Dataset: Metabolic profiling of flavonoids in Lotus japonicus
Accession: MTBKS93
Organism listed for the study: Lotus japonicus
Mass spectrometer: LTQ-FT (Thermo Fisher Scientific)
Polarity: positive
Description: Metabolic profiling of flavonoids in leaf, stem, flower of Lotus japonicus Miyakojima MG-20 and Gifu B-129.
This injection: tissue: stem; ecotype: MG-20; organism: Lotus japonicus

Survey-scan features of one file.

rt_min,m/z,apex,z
21.17,260.1125,1.9e4,-
21.19,266.2323,3.0e4,-
21.19,277.1391,1.8e4,-
21.22,249.2058,3.2e4,-
21.23,260.1124,2.0e4,-
21.25,1101.6539,1.6e4,-
21.26,380.0299,4.6e4,-
21.26,1140.6085,3.0e4,-
21.27,376.0378,4.5e4,-
21.27,378.0348,4.2e4,-
21.27,266.2323,2.8e4,1
21.27,277.1392,2.3e4,-
21.27,562.3333,1.6e4,-
21.32,353.0847,3.7e4,-
21.33,348.1287,3.0e4,-
21.34,378.0348,4.2e4,-
21.34,277.1391,2.0e4,-
21.38,271.1878,2.0e4,-
21.39,811.9186,2.1e4,-
21.41,266.2323,2.8e4,-
21.41,277.1391,2.1e4,-
21.41,439.1920,1.6e4,-
21.42,260.1126,2.5e4,-
21.45,376.0379,4.7e4,-
21.45,271.1877,2.0e4,-
21.47,249.2058,3.2e4,-
21.47,1101.6547,1.7e4,-
21.49,480.1710,5.9e4,-
21.49,378.0347,4.0e4,-
21.50,266.2324,3.4e4,-
21.50,485.1263,2.5e4,-
21.53,810.3981,5.2e4,-
21.53,550.8481,1.5e4,-
21.58,249.2058,3.4e4,1
21.59,1139.5994,3.1e4,-
21.61,550.8478,1.6e4,-
21.62,379.0394,3.5e4,-
21.67,277.1392,1.8e4,-
21.67,559.3619,1.4e4,-
21.75,551.8558,2.3e4,-
